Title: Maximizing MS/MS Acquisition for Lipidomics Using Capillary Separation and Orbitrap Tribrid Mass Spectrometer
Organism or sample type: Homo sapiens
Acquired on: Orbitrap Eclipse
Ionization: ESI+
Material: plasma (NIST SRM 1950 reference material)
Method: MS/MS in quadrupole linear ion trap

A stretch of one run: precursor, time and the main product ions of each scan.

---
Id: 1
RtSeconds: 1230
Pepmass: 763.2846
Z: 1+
Mz: [68.9551,74.0650,81.0481,83.0300,97.0951,110.9470,111.9470,146.9211,183.9850,200.2181,239.2661,240.2450,242.2921,266.2780,283.0661,329.2390,345.0840,426.2850,474.4940,480.0940,480.5641,482.2981,489.7010,490.0370,490.4150,491.0630,523.0220,533.9960,535.0590,535.4620,565.0540,605.0610,663.5361,689.5410,701.3331,745.3441]
I: [0.17,0.15,0.18,0.32,0.24,0.21,0.09,0.09,0.87,0.09,0.11,0.44,0.14,0.17,0.16,0.30,0.11,0.09,0.10,0.17,0.11,0.09,0.35,0.79,0.10,0.89,0.12,0.40,0.52,0.12,0.09,0.09,0.10,0.09,0.24,1.00]

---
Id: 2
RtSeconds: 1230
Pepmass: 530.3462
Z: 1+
Mz: [88.0311,95.0500,104.0480,105.0220,109.0970,119.0850,123.0470,133.1090,146.9590,151.0231,152.9140,156.9430,157.9820,165.0711,167.0080,168.0310,184.0461,185.0590,186.1310,187.1240,199.0820,200.0290,202.9230,204.0151,217.0420,218.1530,234.9890,235.9820,419.2161,458.2111,458.5470,475.3521,495.3920,496.4710,513.4550,514.3901]
I: [0.10,0.03,0.18,0.08,0.03,0.09,0.04,0.05,0.04,0.07,0.03,0.09,0.03,0.03,0.21,0.06,0.23,0.12,0.08,0.08,0.10,0.03,0.15,0.09,1.00,0.36,0.09,0.03,0.04,0.05,0.03,0.05,0.03,0.03,0.27,0.06]

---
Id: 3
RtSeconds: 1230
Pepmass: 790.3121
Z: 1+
Mz: [69.0240,95.0330,104.0700,109.1270,125.0661,126.0020,133.0230,135.0510,170.1010,184.1490,231.1411,269.1810,295.1011,296.2550,306.0601,329.3880,340.2180,354.1331,455.2751,475.9110,476.2990,490.1220,490.8680,492.1091,520.2250,533.7820,535.0380,535.8611,609.4180,715.0131,730.6871,732.3000,733.6450,773.9190,774.4130,774.8700]
I: [0.05,0.03,0.03,0.15,0.03,0.04,0.03,0.04,0.05,1.00,0.04,0.06,0.06,0.04,0.03,0.06,0.04,0.03,0.06,0.14,0.04,0.18,0.09,0.05,0.07,0.08,0.08,0.05,0.05,0.03,0.03,0.03,0.03,0.03,0.06,0.04]

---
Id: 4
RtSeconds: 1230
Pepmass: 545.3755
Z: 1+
Mz: [56.9890,69.0040,70.9950,83.0340,84.9281,86.0280,95.1130,97.1000,102.1410,104.0691,111.1090,119.1590,121.1080,123.1071,133.0280,135.0450,157.1500,184.0491,184.9530,227.1040,247.2610,265.1740,283.1251,291.1970,347.1750,377.2971,403.2810,411.3161,433.3271,441.2630,459.3070,485.3971,486.3380,489.3101,527.3660,527.7610]
I: [0.06,0.13,0.05,0.10,0.09,0.09,0.10,0.05,0.21,0.62,0.18,0.08,0.05,0.05,0.05,0.18,0.04,0.76,0.13,0.05,0.15,0.23,0.07,0.17,1.00,0.05,0.29,0.06,0.14,0.28,0.06,0.06,0.24,0.32,0.17,0.04]

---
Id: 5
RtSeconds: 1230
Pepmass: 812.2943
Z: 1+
Mz: [86.0850,125.0200,184.0661,184.8971,293.2010,329.2480,477.2610,486.4840,543.0250,570.2261,584.0610,627.2380,646.4470,647.1291,656.1921,780.5510,796.5310]
I: [0.10,0.04,1.00,0.03,0.03,0.03,0.02,0.02,0.03,0.03,0.05,0.02,0.03,0.02,0.56,0.05,0.06]

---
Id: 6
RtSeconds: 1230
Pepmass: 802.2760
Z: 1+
Mz: [69.0010,81.0440,82.9911,86.0890,95.0680,97.0780,109.1290,110.9900,112.0930,121.1380,123.0220,125.1160,135.0700,142.0800,146.9550,149.0901,163.0641,176.8241,184.0531,191.0470,196.1270,214.1301,222.0210,247.0620,264.3140,265.2850,282.2720,283.2740,308.2231,498.3070,521.9660,599.9861,621.4910,745.4790,768.3940,786.3101]
I: [0.05,0.06,0.13,0.08,0.15,0.14,0.10,0.12,0.06,0.05,0.05,0.04,0.12,0.04,0.04,0.08,0.04,0.04,1.00,0.03,0.05,0.05,0.05,0.07,0.16,0.22,0.21,0.05,0.04,0.04,0.05,0.05,0.29,0.09,0.05,0.09]

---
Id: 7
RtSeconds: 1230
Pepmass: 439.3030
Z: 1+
Mz: [57.0030,67.0081,68.9670,71.0061,83.0510,84.9160,95.1240,97.1020,98.9811,109.1340,121.0950,123.0650,125.1391,133.0230,135.1331,137.1011,145.0401,163.0820,165.0890,197.1120,239.1221,271.0440,313.1731,315.3230,325.1681,327.2850,337.2390,338.8540,341.3560,355.2241,379.2560,383.2990,383.8011,411.2930,421.4460,421.7470]
I: [0.26,0.05,0.08,0.16,0.13,0.23,0.18,0.11,0.06,0.13,0.15,0.08,0.12,0.06,0.06,0.08,0.05,0.08,0.09,0.05,0.05,0.06,0.05,0.08,0.05,0.14,0.05,0.06,0.07,0.17,1.00,0.57,0.05,0.05,0.11,0.06]

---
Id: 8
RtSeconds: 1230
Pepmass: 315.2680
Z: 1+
Mz: [54.9131,57.0501,69.0170,71.0800,82.0831,83.0140,85.0490,90.9850,92.0370,93.1150,95.0111,97.0840,109.1260,119.0500,121.1401,131.0940,133.1320,139.0051,147.0480,149.0290,150.0220,156.9740,159.0201,167.1330,171.0491,173.1801,185.1261,187.0410,189.0280,199.1911,201.0850,203.1021,224.9830,226.0290,226.9700,297.0860]
I: [0.21,0.31,0.23,0.37,0.12,0.10,0.09,0.35,0.26,0.22,0.14,0.21,0.09,0.12,0.50,0.10,0.11,1.00,0.13,0.41,0.12,0.09,0.20,0.09,0.14,0.10,0.36,0.15,0.08,0.09,0.18,0.89,0.16,0.37,0.11,0.10]

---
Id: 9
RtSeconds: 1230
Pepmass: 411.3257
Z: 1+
Mz: [55.9801,56.9670,67.0330,69.0240,73.9821,81.0530,83.0620,85.0310,95.0850,97.0570,99.0960,109.0130,111.1490,121.0310,123.1620,135.1330,149.0900,167.1730,185.0380,187.0570,189.0941,219.2110,230.9880,241.0860,243.1580,247.1541,273.2260,297.2501,299.2000,326.9970,338.3011,354.1901,355.1990,369.2080,375.3100,393.3841]
I: [0.05,0.47,0.03,0.05,1.00,0.09,0.13,0.05,0.12,0.09,0.06,0.12,0.16,0.03,0.05,0.04,0.05,0.03,0.04,0.26,0.03,0.04,0.06,0.08,0.23,0.03,0.03,0.04,0.21,0.14,0.05,0.19,0.30,0.04,0.04,0.06]

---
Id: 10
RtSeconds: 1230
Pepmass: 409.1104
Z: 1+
Mz: [56.9950,67.0940,68.9920,71.0250,78.9921,81.0580,83.1041,97.0430,107.0150,109.0930,111.1481,123.0331,137.0831,139.0361,142.0720,143.0511,149.1260,151.0340,183.1511,197.1030,212.9991,229.0280,231.1961,240.9690,251.2311,270.9850,279.1710,297.1100,320.8640,335.2950,349.0470,349.3700,353.0010,353.3070,367.4101,391.2710]
I: [0.12,0.03,0.07,0.07,0.04,0.08,0.08,0.09,0.04,0.05,0.05,0.05,0.05,0.06,0.07,0.06,0.05,0.03,0.07,0.03,0.04,1.00,0.04,0.06,0.04,0.52,0.08,0.05,0.03,0.06,0.05,0.04,0.12,0.10,0.04,0.10]

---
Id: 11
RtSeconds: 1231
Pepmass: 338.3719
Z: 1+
Mz: [153.1671,156.1900,167.1951,177.2041,181.2240,195.2121,209.2551,223.2410,226.2570,237.2470,240.2711,247.2881,251.2831,254.2820,265.3051,268.3170,282.3231,303.3500,321.3720]
I: [0.21,0.19,0.14,0.23,0.10,0.08,0.07,0.06,0.11,0.07,0.12,0.12,0.06,0.11,0.06,0.09,0.09,1.00,0.82]

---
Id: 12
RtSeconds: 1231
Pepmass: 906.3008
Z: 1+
Mz: [81.0610,83.0620,95.1080,97.1320,109.0720,111.0790,126.0321,136.9381,140.1061,154.0780,168.1130,182.0710,184.0750,210.2411,221.0810,228.0740,249.1950,266.2930,268.2410,284.9520,292.3650,294.3631,296.2471,298.9290,354.9900,358.8930,429.1470,589.4980,590.0620,633.7300,634.1790,638.7521,673.8190,730.2151,800.1750,800.4840]
I: [0.09,0.26,0.13,0.21,0.08,0.07,0.03,0.03,0.06,0.05,0.05,0.06,0.11,0.03,0.03,0.02,0.02,0.13,0.04,0.02,0.03,0.03,0.02,0.02,0.03,0.04,0.03,0.04,1.00,0.02,0.07,0.02,0.03,0.03,0.03,0.03]

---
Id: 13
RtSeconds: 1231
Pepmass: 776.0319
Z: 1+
Mz: [184.0461,285.0870,294.2660,298.9531,355.1241,356.8280,371.1870,384.7770,399.4790,400.6700,426.6990,427.0740,441.7740,467.9910,468.8100,469.1620,476.1060,483.3790,483.8250,510.9530,514.8630,519.7880,520.1901,526.8030,542.8771,552.9871,563.9650,564.8831,565.2720,578.9550,592.0031,605.9700,610.9150,715.7961,716.1380,758.4150]
I: [0.56,0.10,0.10,0.09,0.23,0.28,0.08,0.42,0.09,0.11,0.29,0.14,0.19,0.09,0.32,0.17,0.43,0.08,0.17,1.00,0.40,0.17,0.26,0.17,0.56,0.14,0.07,0.12,0.09,0.41,0.18,0.39,0.08,0.22,0.29,0.08]

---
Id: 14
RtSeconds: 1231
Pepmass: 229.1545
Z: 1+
Mz: [42.9490,54.9230,56.9730,66.9820,69.0480,70.0130,71.0170,72.9100,81.0520,83.0990,88.0330,95.0430,97.0681,100.1111,104.9901,107.9960,109.1151,114.1170,115.1481,142.0790,145.1121,151.0510,159.0660,173.1091,183.1890,210.9180]
I: [0.03,0.08,0.10,0.03,0.16,0.02,0.02,0.02,0.02,0.04,0.07,0.07,0.04,1.00,0.02,0.13,0.03,0.08,0.05,0.03,0.03,0.05,0.03,0.03,0.03,0.03]

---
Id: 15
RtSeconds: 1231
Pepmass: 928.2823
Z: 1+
Mz: [138.0311,184.1230,334.2440,598.9610,656.0071,657.0190,669.8470,670.1760,670.9360,683.8080,684.2260,685.6710,698.0210,698.8060,699.2280,712.1271,713.1040,725.9840,727.0461,739.8510,740.2700,754.2440,767.8890,768.2711,769.2520,782.1690,796.0931,810.2020,810.8030,824.2580,824.9280,838.2700,867.3281,896.3071,910.3180,928.2740]
I: [0.13,0.16,0.28,0.20,0.14,0.39,0.24,0.18,0.13,0.14,0.18,0.13,0.49,0.19,0.13,0.66,0.15,0.51,0.34,0.14,0.32,0.61,0.38,0.38,0.13,0.48,0.20,0.54,0.16,1.00,0.13,0.42,0.19,0.26,0.24,0.64]

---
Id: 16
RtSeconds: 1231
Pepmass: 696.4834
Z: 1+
Mz: [67.0551,68.9210,81.0300,83.0790,91.0410,95.1210,97.0430,109.0960,111.0731,119.1080,133.0370,135.1140,137.0271,149.1120,151.0261,165.1560,184.1521,247.2730,263.0020,265.2810,329.1320,330.2930,393.2900,411.2701,423.4440,467.3540,527.2061,527.5140,528.3431,545.4011,584.4870,625.7580,640.4750,678.3280,679.5050,696.4901]
I: [0.03,0.08,0.11,0.10,0.04,0.12,0.08,0.08,0.19,1.00,0.18,0.30,0.05,0.05,0.08,0.04,0.08,0.21,0.03,0.58,0.03,0.06,0.07,0.29,0.04,0.04,0.05,0.05,0.07,0.14,0.09,0.04,0.11,0.05,0.05,0.36]

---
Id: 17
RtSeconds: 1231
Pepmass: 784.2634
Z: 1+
Mz: [86.0480,109.0880,125.1101,184.0400,185.0320,263.2990,311.2220,312.2071,346.4071,661.5240]
I: [0.05,0.02,0.02,1.00,0.12,0.10,0.05,0.03,0.02,0.05]

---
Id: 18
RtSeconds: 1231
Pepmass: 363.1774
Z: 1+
Mz: [57.0240,68.9740,71.0420,80.9950,83.0790,85.0410,95.0810,97.0850,102.0951,109.1200,121.1641,123.1630,135.0850,137.0541,139.1300,143.0300,147.0671,149.0240,157.1030,161.0160,195.0520,197.0270,202.0660,209.0660,222.9660,230.9991,233.0361,250.0620,251.0970,281.0840,297.0140,307.0800,317.1750,321.2950,335.1300,345.1171]
I: [0.57,0.09,0.09,0.12,0.07,0.04,0.11,0.07,0.04,0.06,0.07,0.11,0.04,0.04,0.04,0.04,0.04,0.97,0.11,0.04,0.16,0.05,0.06,0.08,0.07,0.08,0.04,0.06,1.00,0.03,0.04,0.57,0.04,0.04,0.07,0.06]

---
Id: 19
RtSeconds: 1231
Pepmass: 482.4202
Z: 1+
Mz: [57.0541,70.9841,85.9860,89.0580,97.0470,104.1340,109.0700,133.0710,142.1510,171.0111,172.9640,174.1120,175.0251,176.9680,180.9961,184.0311,184.9820,188.9561,195.0710,199.1010,202.8461,215.9980,216.9491,267.2200,283.0620,309.3460,337.1591,339.1130,341.3550,342.2061,382.3581,422.1520,426.3411,429.3550,447.4950,464.3880]
I: [0.07,0.07,0.08,0.13,0.05,0.63,0.06,0.11,1.00,0.09,0.06,0.48,0.06,0.07,0.05,0.34,0.20,0.16,0.11,0.13,0.08,0.08,0.07,0.06,0.06,0.45,0.11,0.12,0.35,0.08,0.15,0.06,0.08,0.06,0.07,0.12]

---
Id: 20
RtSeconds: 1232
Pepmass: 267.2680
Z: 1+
Mz: [54.9721,57.0210,67.0090,68.9540,71.0970,81.0810,83.0610,85.0720,93.0300,95.0950,97.0730,99.0310,101.0260,107.0640,111.1000,119.0400,121.0851,123.1010,133.0050,135.0980,137.1020,147.0670,149.0580,151.0360,152.9530,155.1530,160.9950,165.1080,169.0920,182.9890,193.0250,203.1230,207.2160,211.1260,225.1720,248.9891]
I: [0.25,1.00,0.24,0.29,0.30,0.29,0.19,0.16,0.06,0.50,0.22,0.13,0.07,0.11,0.08,0.06,0.09,0.21,0.12,0.07,0.13,0.07,0.17,0.15,0.05,0.06,0.06,0.11,0.18,0.06,0.07,0.07,0.07,0.10,0.06,0.16]

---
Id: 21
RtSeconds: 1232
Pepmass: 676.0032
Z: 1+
Mz: [69.0060,71.0730,81.0080,83.0640,95.0141,100.0000,108.9970,111.1020,114.1130,121.1250,123.0700,125.0760,128.0791,135.1350,139.1071,149.0741,156.0950,170.1110,184.0990,198.0950,212.2320,226.2230,303.2970,321.3420,338.3191,355.7660,383.7680,398.8530,425.8010,440.6690,467.8920,482.8271,509.9020,524.8500,551.9700]
I: [0.04,0.02,0.05,0.07,0.08,0.02,0.04,0.06,0.04,0.04,0.03,0.05,0.02,0.04,0.03,0.05,0.03,0.03,0.05,0.03,0.02,0.03,0.17,0.29,1.00,0.02,0.07,0.02,0.05,0.02,0.07,0.03,0.06,0.03,0.09]

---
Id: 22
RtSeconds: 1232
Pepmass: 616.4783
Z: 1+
Mz: [70.9831,88.1100,95.0130,97.0290,103.9871,109.1370,123.0510,141.0190,142.0730,184.0910,216.1210,225.0120,257.1631,264.2561,265.1330,284.7010,300.8730,301.2821,325.6740,356.9140,359.1120,363.2300,371.0840,381.2671,384.7480,392.1000,399.7910,468.7541,479.4610,483.5560,510.7900,542.5270,570.2421,581.4270,598.3590,599.5571]
I: [0.04,0.06,0.05,0.06,0.05,0.05,0.08,0.06,0.29,0.07,0.07,0.05,0.78,0.05,0.14,0.06,0.05,0.07,0.04,0.07,0.04,0.11,0.04,1.00,0.04,0.04,0.05,0.04,0.57,0.05,0.05,0.05,0.05,0.10,0.08,0.08]

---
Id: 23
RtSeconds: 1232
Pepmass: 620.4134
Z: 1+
Mz: [69.0520,79.0500,81.0471,83.0610,104.0310,107.0081,109.0760,111.1141,113.1061,121.1301,123.0870,133.0000,138.1420,139.0550,140.8411,146.9940,175.0390,184.0350,264.2661,278.1551,337.2050,338.3210,339.2790,339.9420,340.3160,380.1260,479.3231,502.3400,502.7310,537.1901,543.1890,544.1190,566.1281,585.3910,602.3110,602.6550]
I: [0.10,0.07,0.21,0.15,0.11,0.11,0.16,0.07,0.09,0.06,0.08,0.10,0.13,0.07,0.10,0.06,0.07,1.00,0.06,0.17,0.06,0.08,0.47,0.11,0.23,0.09,0.13,0.30,0.08,0.14,0.28,0.07,0.07,0.06,0.11,0.10]

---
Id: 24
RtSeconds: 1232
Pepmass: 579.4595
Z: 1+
Mz: [70.9530,80.9800,83.0740,84.9970,97.0070,104.1200,109.0710,111.0731,117.0950,120.9950,123.0861,125.1071,147.0750,164.1691,184.0780,188.9720,255.2770,285.3280,294.1910,312.0060,313.2521,315.1521,369.2690,397.4431,398.3930,411.1680,411.9780,436.3660,468.2690,479.2390,490.5651,526.9210,527.5800,544.4641,562.4091,562.9070]
I: [0.06,0.08,0.04,0.04,0.07,0.74,0.03,0.07,0.02,0.05,0.05,0.03,0.03,0.03,1.00,0.02,0.03,0.02,0.02,0.02,0.03,0.02,0.08,0.03,0.03,0.05,0.09,0.03,0.02,0.03,0.04,0.04,0.03,0.09,0.22,0.02]

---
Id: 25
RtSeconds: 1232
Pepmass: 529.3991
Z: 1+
Mz: [86.1021,104.1441,184.0280,258.0891,346.3630,511.4430]
I: [0.05,0.77,1.00,0.03,0.03,0.19]

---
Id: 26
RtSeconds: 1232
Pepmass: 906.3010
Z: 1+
Mz: [73.9281,81.0850,83.0190,95.0060,96.1220,97.1140,98.1060,104.0961,109.1021,111.0970,112.0840,124.0840,137.0910,139.9770,154.1780,181.9100,184.0160,240.2281,241.2841,266.2721,268.1760,299.1171,310.1970,311.3100,335.0080,355.1091,356.0990,429.0550,430.2100,492.0040,590.0660,591.0320,634.8540,649.4850,777.1531,829.2570]
I: [0.14,0.33,0.55,0.15,0.10,0.25,0.15,0.08,0.12,0.11,0.11,0.10,0.20,0.08,0.07,0.07,0.30,0.14,0.29,0.07,0.13,0.16,0.06,0.07,0.08,0.07,0.12,0.09,0.16,0.07,1.00,0.94,0.06,0.07,0.07,0.12]

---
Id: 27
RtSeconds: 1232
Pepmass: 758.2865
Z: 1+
Mz: [86.0720,97.0370,184.0461,298.9850,476.0050,519.9880]
I: [0.04,0.03,1.00,0.04,0.24,0.20]

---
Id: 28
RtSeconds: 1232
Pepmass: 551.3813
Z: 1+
Mz: [86.0820,91.0190,104.1340,146.9751,149.0150,149.9330,167.0441,167.8870,184.1300,221.0341,222.1660,225.0110,225.9471,226.9310,239.0960,240.0300,295.0870,296.1030,299.0370,299.9800,313.2380,314.1421,346.2900,355.0720,356.0390,369.1300,370.1490,383.1541,439.1490,492.3570,495.3151,497.4200,515.4850,533.5480]
I: [0.08,0.02,0.56,0.08,0.09,0.03,0.07,0.03,0.03,0.24,0.14,0.17,0.11,0.02,0.26,0.21,0.09,0.11,0.10,0.10,0.02,0.04,0.05,0.03,0.02,0.05,0.13,0.04,0.08,1.00,0.06,0.03,0.04,0.09]

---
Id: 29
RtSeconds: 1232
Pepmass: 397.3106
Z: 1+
Mz: [55.0301,56.9980,60.0720,67.0070,69.0240,71.0510,80.9921,83.0460,95.1000,97.1040,99.0390,109.0790,111.0870,113.0720,119.1080,121.0350,123.0190,127.1240,131.0791,133.0460,135.0520,137.0010,149.0551,155.0660,161.0360,165.1680,227.0140,273.1860,285.1581,295.2480,319.1501,330.9571,341.1420,343.3000,361.3130,379.2420]
I: [0.15,0.95,0.18,0.44,0.39,1.00,0.62,0.45,0.86,0.44,0.21,0.68,0.29,0.52,0.50,0.22,0.34,0.15,0.14,0.20,0.32,0.29,0.16,0.32,0.15,0.13,0.17,0.18,0.23,0.17,0.16,0.16,0.40,0.13,0.26,0.26]

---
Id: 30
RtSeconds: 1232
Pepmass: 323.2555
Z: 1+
Mz: [55.0300,56.9681,66.9150,69.0721,70.9280,73.0301,80.9840,83.0950,85.0700,95.0371,99.0221,105.0660,109.0571,111.0670,121.1030,123.0940,125.1141,135.1431,137.0331,149.0160,150.9451,156.9550,161.0681,162.9950,175.0530,197.1710,207.1960,209.1430,211.0461,213.1770,227.0160,263.1730,267.1720,281.1291,295.1400,304.9841]
I: [0.33,0.93,0.29,0.64,0.69,0.15,0.60,0.77,0.21,1.00,0.35,0.15,0.62,0.36,0.23,0.69,0.20,0.23,0.27,0.29,0.16,0.17,0.16,0.16,0.15,0.20,0.15,0.16,0.30,0.23,0.38,0.23,0.55,0.18,0.19,0.38]

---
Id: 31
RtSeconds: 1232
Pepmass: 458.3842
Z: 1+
Mz: [56.9340,68.9581,71.0330,81.0620,83.1060,85.1111,88.1021,95.0790,96.9940,102.1240,121.0410,127.1210,135.1590,138.9740,142.0390,143.0970,149.0131,153.0940,181.0300,184.0250,185.0760,189.0310,195.1440,199.0970,203.1071,289.9980,308.2840,315.2180,345.2880,346.1721,357.1190,401.1920,402.2740,405.4080,440.4020,441.2650]
I: [0.12,0.03,0.13,0.06,0.05,0.06,0.04,0.05,0.04,0.05,0.05,0.85,0.04,0.07,0.06,0.07,0.05,0.20,0.47,0.04,0.10,0.05,0.05,0.28,0.52,0.04,0.20,0.09,0.07,0.25,0.07,0.10,1.00,0.21,0.16,0.05]

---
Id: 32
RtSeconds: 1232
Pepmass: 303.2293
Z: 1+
Mz: [54.9291,57.0311,66.9971,69.0141,71.0780,78.9581,81.0350,83.0530,85.0830,93.0850,97.1350,98.9920,107.0381,109.0640,111.1280,121.1100,123.1030,135.0701,137.1510,147.0531,149.0780,151.1160,161.0810,163.1440,165.0140,177.0660,191.1320,201.2550,205.2530,207.2190,219.2471,229.1240,247.1970,257.1711,261.1680,285.1870]
I: [0.14,0.20,0.32,0.23,0.10,0.15,0.61,0.28,0.06,0.57,0.18,0.09,0.46,0.47,0.11,0.81,0.21,1.00,0.15,0.06,0.68,0.11,0.06,0.37,0.07,0.20,0.16,0.05,0.14,0.06,0.09,0.04,0.15,0.10,0.09,0.16]

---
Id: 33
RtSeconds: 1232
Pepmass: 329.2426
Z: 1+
Mz: [56.8980,57.9130,66.8981,80.9100,85.0100,91.0571,95.1240,99.0370,108.9440,119.1181,123.1390,135.0731,145.1680,149.0031,151.1961,158.9951,165.0600,168.9221,173.0840,175.0641,179.0510,221.1120,223.1360,225.0850,226.9520,231.1391,239.1151,241.1550,248.9391,257.1620,270.2410,274.1371,284.2080,288.1561,295.1341,312.0830]
I: [0.19,0.09,0.06,0.07,0.07,1.00,0.08,0.15,0.07,0.07,0.06,0.10,0.07,0.52,0.07,0.05,0.06,0.06,0.05,0.13,0.07,0.07,0.18,0.09,0.12,0.08,0.16,0.19,0.08,0.09,0.05,0.07,0.13,0.07,0.14,0.13]

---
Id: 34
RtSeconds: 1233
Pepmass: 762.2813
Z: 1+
Mz: [70.9380,80.9600,83.0361,86.0781,97.0770,114.1381,149.1440,176.9561,184.0160,185.0291,201.0430,203.1180,206.1251,239.1160,291.0120,301.1730,306.1641,327.3090,329.2041,330.0461,330.3950,351.2801,355.1780,387.3340,463.9410,480.3500,515.9031,560.2751,582.4560,601.8350,605.7950,623.4720,623.9830,670.2521,679.1160,746.3290]
I: [0.11,0.12,0.07,0.09,0.04,0.14,0.05,0.05,1.00,0.09,0.06,0.13,0.06,0.05,0.05,0.06,0.19,0.05,0.21,0.24,0.21,0.04,0.04,0.04,0.07,0.14,0.06,0.09,0.04,0.06,0.04,0.17,0.04,0.05,0.05,0.10]

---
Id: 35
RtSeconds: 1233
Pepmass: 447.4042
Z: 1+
Mz: [57.0670,69.0711,71.0841,72.8970,80.9970,83.0180,85.0911,89.0441,91.0161,95.1120,97.0920,99.0041,107.1110,109.0460,111.0741,119.0340,133.0560,137.0540,149.0780,151.0300,162.9571,166.9931,173.1001,177.0571,193.0810,195.0320,233.0640,359.0310,361.0490,387.3311,391.2290,401.1841,405.4310,411.4391,419.3670,429.4341]
I: [0.38,0.09,0.48,0.15,0.07,0.13,0.31,1.00,0.12,0.09,0.13,0.16,0.07,0.07,0.08,0.09,0.47,0.08,0.60,0.19,0.06,0.07,0.07,0.19,0.08,0.22,0.06,0.10,0.28,0.11,0.18,0.06,0.10,0.06,0.17,0.21]

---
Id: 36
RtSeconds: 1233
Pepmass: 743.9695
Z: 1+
Mz: [68.9810,73.9520,80.9830,83.0020,97.0720,111.0960,184.1210,210.2331,240.2640,266.2480,287.1800,288.3510,356.6700,384.8920,401.0010,412.7370,427.8090,428.9531,441.8260,454.8401,468.8920,469.7050,483.8670,485.1081,490.0580,496.7550,511.9391,525.9301,533.9510,536.8980,539.0260,578.7420,579.1360,620.9761,700.2040,701.7820]
I: [0.27,0.10,0.07,0.23,0.18,0.08,0.12,0.07,0.27,0.17,0.08,0.07,0.14,0.11,0.08,0.56,0.37,0.10,0.12,0.49,0.07,0.43,0.07,0.10,0.89,0.47,0.58,0.18,0.41,0.07,1.00,0.15,0.07,0.61,0.07,0.10]

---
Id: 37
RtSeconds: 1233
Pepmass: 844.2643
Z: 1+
Mz: [71.0661,74.0021,81.1160,83.0920,84.9771,97.0490,111.1500,112.0521,120.9990,140.0660,154.0340,156.1810,168.1300,184.1410,196.1431,240.2791,266.1870,287.1411,288.0421,323.2250,358.7030,541.1320,584.1860,590.0001,590.7551,621.7770,634.0211,644.0390,653.8940,661.3090,661.7040,663.9150,746.1810,800.3370]
I: [0.05,0.06,0.02,0.15,0.04,0.12,0.09,0.02,0.02,0.04,0.02,0.02,0.03,0.17,0.02,0.13,0.12,0.02,0.02,0.03,0.03,0.03,0.02,1.00,0.04,0.02,0.18,0.03,0.02,0.03,0.04,0.02,0.02,0.04]

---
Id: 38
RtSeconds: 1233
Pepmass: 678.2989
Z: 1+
Mz: [80.9980,88.9810,133.0060,154.1310,184.1761,185.0280,262.0481,289.1381,356.7631,357.7740,384.7531,385.7550,386.9010,394.2061,400.4640,400.9610,426.9370,427.7820,442.4601,442.9100,468.8741,469.4800,469.8160,470.1511,484.9341,501.4550,510.8711,511.7131,512.0990,526.7531,527.0650,553.9631,554.8210,585.8600,595.8630,660.3270]
I: [0.02,0.03,0.02,0.02,1.00,0.04,0.03,0.02,0.03,0.07,0.12,0.12,0.02,0.06,0.04,0.06,0.03,0.14,0.03,0.04,0.03,0.03,0.09,0.04,0.04,0.03,0.02,0.06,0.09,0.03,0.05,0.24,0.02,0.03,0.02,0.07]

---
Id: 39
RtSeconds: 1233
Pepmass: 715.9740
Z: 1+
Mz: [121.0080,122.0860,183.9610,340.4131,356.7120,372.1271,384.6590,397.8271,399.6551,400.3481,400.7341,426.7730,441.7490,443.0171,467.7551,468.8510,481.8951,482.8451,483.7201,484.0910,489.9940,495.9110,511.0320,514.4680,514.8560,515.5630,526.9850,536.8760,542.9120,543.4640,549.8351,563.9500,564.8340,579.0001,606.0391,620.4550]
I: [0.09,0.05,0.06,0.09,0.31,0.05,0.83,0.06,0.17,0.06,0.07,0.68,0.41,0.08,0.07,0.64,0.06,0.05,0.14,0.20,0.11,0.07,1.00,0.07,0.35,0.06,0.08,0.07,0.25,0.07,0.08,0.13,0.12,0.50,0.35,0.08]

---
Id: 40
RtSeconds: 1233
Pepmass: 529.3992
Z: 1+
Mz: [86.1010,104.1050,105.1070,184.0220,185.0641,217.0980,347.3300,457.3141,495.4370,512.4070,513.3831]
I: [0.05,0.73,0.20,1.00,0.28,0.08,0.03,0.21,0.03,0.24,0.16]
